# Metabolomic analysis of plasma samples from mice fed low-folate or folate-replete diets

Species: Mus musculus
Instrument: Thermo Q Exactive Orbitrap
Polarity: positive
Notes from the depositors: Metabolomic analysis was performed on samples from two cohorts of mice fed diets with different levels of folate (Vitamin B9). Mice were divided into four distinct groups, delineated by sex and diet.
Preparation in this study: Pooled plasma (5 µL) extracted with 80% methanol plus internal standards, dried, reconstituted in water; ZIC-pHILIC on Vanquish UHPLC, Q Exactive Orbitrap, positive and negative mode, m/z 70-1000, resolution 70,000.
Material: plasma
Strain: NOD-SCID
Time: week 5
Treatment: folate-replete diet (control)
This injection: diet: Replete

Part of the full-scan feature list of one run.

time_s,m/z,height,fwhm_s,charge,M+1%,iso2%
1078,800.810,1.9e5,16,-,-,-
1078,497.855,1.6e5,16,-,-,-
1078,990.757,1.5e5,21,-,-,-
1078,780.800,1.5e5,32,-,-,-
1078,192.131,1.4e5,22,-,-,-
1078,762.762,1.3e5,8,-,-,-
1078,250.178,1.2e5,43,-,-,-
1079,698.791,6.1e5,16,-,-,-
1079,398.884,5.1e5,14,-,-,-
1079,698.765,4.3e5,15,-,-,-
1079,716.828,3.4e5,14,-,-,-
1079,561.828,3.0e5,22,-,-,-
1079,634.819,2.8e5,8,-,-,-
1079,742.755,2.4e5,21,-,-,-
1079,623.828,2.3e5,19,-,-,-
1079,393.864,2.2e5,10,-,-,-
1079,954.682,1.9e5,34,-,-,-
1079,844.773,1.9e5,25,-,-,-
1079,802.783,1.8e5,24,-,-,-
1079,464.856,1.8e5,14,-,-,-
1079,413.860,1.8e5,21,-,-,-
1079,917.765,1.5e5,21,-,-,-
1079,286.928,1.5e5,16,-,-,-
1079,169.980,1.4e5,17,-,-,-
1079,84.963,1.3e5,14,-,-,-
1080,720.774,4.1e5,22,-,-,-
1080,784.734,2.6e5,25,-,-,-
1080,180.964,2.4e5,23,-,-,-
1080,817.719,2.3e5,15,-,-,-
1080,235.128,2.3e5,20,-,-,-
1080,583.810,2.2e5,17,-,-,-
1080,274.926,2.1e5,13,-,-,-
1080,950.738,1.8e5,5,-,-,-
1080,771.782,1.7e5,21,-,-,-
1080,833.783,1.7e5,26,-,-,-
1080,848.718,1.7e5,20,-,-,-
1080,601.847,1.6e5,15,-,-,-
1080,285.030,1.5e5,15,-,-,-
1080,824.762,1.5e5,22,-,-,-
1080,214.028,1.3e5,21,-,-,-
1080,172.153,1.1e5,181,-,-,-
1080,91.075,8.8e4,10,-,-,-
1081,676.809,6.9e5,21,-,-,-
1081,764.736,5.9e5,26,-,-,-
1081,605.792,4.1e5,26,-,-,-
1081,541.820,3.8e5,25,-,-,-
1081,782.773,3.5e5,19,-,-,-
1081,804.757,3.4e5,17,-,-,-
1081,687.800,2.0e5,8,-,-,-
1081,612.837,2.0e5,26,-,-,-
1081,128.963,1.8e5,16,-,-,-
1081,317.997,1.5e5,21,-,-,-
1081,864.781,1.3e5,19,-,-,-
1081,413.266,1.2e5,38,-,-,-
1082,252.025,6.1e5,22,-,-,-
1082,194.115,4.5e5,32,-,-,-
1082,656.801,2.8e5,7,-,-,-
1082,603.820,2.6e5,28,-,-,-
1082,234.905,2.2e5,16,-,-,-
1082,645.810,2.1e5,15,-,-,-
1082,466.856,1.6e5,23,-,-,-
1082,572.805,1.6e5,26,-,-,-
1082,685.827,1.6e5,15,-,-,-
1082,939.749,1.4e5,20,-,-,-
1082,531.832,1.1e5,9,-,-,-
1082,897.755,1.1e5,15,-,-,-
1082,275.031,9.1e4,7,-,-,-
1083,625.786,3.8e5,27,-,-,-
1083,435.855,3.1e5,16,-,-,-
1083,594.802,2.5e5,26,-,-,-
1083,813.772,2.3e5,19,-,-,-
1083,749.800,2.1e5,24,-,-,-
1083,928.756,1.9e5,26,-,-,-
1083,128.970,1.7e5,14,-,-,-
1083,643.837,1.4e5,27,-,-,-
1083,932.701,1.3e5,16,-,-,-
1085,235.080,5.0e5,165,-,-,-
1085,499.828,3.8e5,25,-,-,-
1085,140.972,2.2e5,29,-,-,-
1085,976.664,1.7e5,27,-,-,-
1085,447.347,1.1e5,20,-,-,-
1086,253.059,1.4e5,28,-,-,-
1087,912.693,1.9e5,6,-,-,-
1087,165.114,1.5e5,94,-,-,-
1087,121.966,1.4e5,265,-,-,-
1087,199.181,1.1e5,115,-,-,-
1087,136.076,1.1e5,46,-,-,-
1087,316.188,9.7e4,15,-,-,-
1087,150.121,9.1e4,117,-,-,-
1088,158.154,2.2e5,279,-,-,-
1088,908.746,1.0e5,13,-,-,-
1089,791.792,1.6e5,28,-,-,-
1089,219.195,8.9e4,82,-,-,-
1089,251.000,8.6e4,114,-,-,-
1090,202.180,2.4e5,120,-,-,-
1090,135.096,1.4e5,20,-,-,-
1093,137.106,1.5e5,184,-,-,-
1093,178.123,6.0e4,37,-,-,-
1094,84.044,8.8e4,114,-,-,-
1094,157.170,6.9e4,13,-,-,-
1095,228.007,3.9e5,19,-,-,-
1095,470.865,2.0e5,14,-,-,-
1095,642.800,1.7e5,11,-,-,-
1095,115.095,9.2e4,109,-,-,-
1095,248.170,7.3e4,114,-,-,-
1096,536.837,2.2e5,11,-,-,-
1096,192.965,1.9e5,17,-,-,-
1096,119.090,8.3e4,108,-,-,-
1098,258.936,7.2e5,14,-,-,-
1098,112.980,6.1e5,16,-,-,-
1098,152.972,1.1e5,18,-,-,-
1098,576.829,9.9e4,10,-,-,-
1099,324.908,4.9e5,13,-,-,-
1099,364.900,3.6e5,13,-,-,-
1099,430.872,3.0e5,12,-,-,-
1099,608.777,1.2e5,14,-,-,-
1099,182.949,9.3e4,46,-,-,-
1100,502.813,1.9e5,16,-,-,-
1100,454.891,9.6e4,7,-,-,-
1100,418.856,8.1e4,8,-,-,-
1100,135.143,7.7e4,28,-,-,-
1100,608.803,7.4e4,11,-,-,-
1100,780.710,6.8e4,5,-,-,-
1101,250.892,7.3e5,16,-,-,-
1101,568.784,2.3e5,12,-,-,-
1101,674.747,1.2e5,11,-,-,-
1101,242.963,1.0e5,11,-,-,-
1101,440.838,9.9e4,16,-,-,-
1101,414.898,8.4e4,7,-,-,-
1101,652.766,6.2e4,6,-,-,-
1102,356.856,5.3e5,24,-,-,-
1102,396.848,4.5e5,16,-,-,-
1102,462.820,3.1e5,16,-,-,-
1102,138.919,1.7e5,22,-,-,-
1102,348.927,9.0e4,10,-,-,-
1102,141.110,8.3e4,18,-,-,-
1102,630.784,6.5e4,10,-,-,-
1102,546.803,6.1e4,6,-,-,-
1104,184.920,2.6e5,42,-,-,-
1104,518.787,1.1e5,25,-,-,-
1104,268.902,6.0e4,8,-,-,-
1105,146.926,3.6e5,34,-,-,-
1105,412.822,3.0e5,28,-,-,-
1105,478.794,2.7e5,23,-,-,-
1105,584.758,1.2e5,22,-,-,-
1105,624.749,7.0e4,6,-,-,-
1106,78.956,4.9e5,21,-,-,-
1106,292.882,8.1e4,27,-,-,-
1106,690.721,7.4e4,12,-,-,-
1107,277.095,7.6e4,34,-,-,-
1107,457.271,6.4e4,33,-,-,-
1108,494.768,2.0e5,19,-,-,-
1108,245.979,1.3e5,23,-,-,-
1108,96.928,1.2e5,21,-,-,-
1108,534.761,1.1e5,21,-,-,-
1108,210.089,1.1e5,25,-,-,-
1108,420.332,6.7e4,22,-,-,-
1108,706.695,6.4e4,13,-,-,-
1110,251.054,7.2e5,53,-,-,-
1110,162.900,5.1e5,25,-,-,-
1110,372.830,4.3e5,27,-,-,-
1110,198.923,3.7e5,22,-,-,-
1110,173.057,1.6e5,22,-,-,-
1110,218.103,1.4e5,40,-,-,-
1110,224.913,1.4e5,29,-,-,-
1110,600.732,1.1e5,22,-,-,-
1110,229.120,1.1e5,24,-,-,-
1110,308.856,1.1e5,29,-,-,-
1110,332.162,9.5e4,36,-,-,-
1110,430.794,7.1e4,13,-,-,-
1111,178.873,3.1e5,18,-,-,-
1111,388.803,3.0e5,23,-,-,-
1111,429.240,1.0e5,36,-,-,-
1111,268.864,9.3e4,29,-,-,-
1111,414.820,8.0e4,18,-,-,-
1111,137.096,6.2e4,16,-,-,-
1112,306.858,5.8e5,29,-,-,-
1112,282.839,4.5e5,22,-,-,-
1112,200.894,2.1e5,28,-,-,-
1112,460.744,6.1e4,6,-,-,-
1112,366.822,6.0e4,16,-,-,-
1112,288.007,6.0e4,15,-,-,-
1113,444.770,1.8e5,17,-,-,-
1113,298.813,1.7e5,16,-,-,-
1113,510.742,1.7e5,18,-,-,-
1113,550.735,6.6e4,16,-,-,-
1115,404.777,1.8e5,16,-,-,-
1115,216.868,1.1e5,22,-,-,-
1115,324.830,1.0e5,18,-,-,-
1115,284.837,1.0e5,21,-,-,-
1115,526.716,8.7e4,13,-,-,-
1115,420.751,7.4e4,10,-,-,-
1115,207.124,6.7e4,28,-,-,-
1116,322.832,4.0e5,23,-,-,-
1116,421.173,3.5e5,44,-,-,-
1116,338.806,1.9e5,16,-,-,-
1116,135.096,1.5e5,42,-,-,-
1116,462.146,6.0e4,10,-,-,-
1117,266.866,5.8e5,30,-,-,-
1117,428.796,2.2e5,23,-,-,-
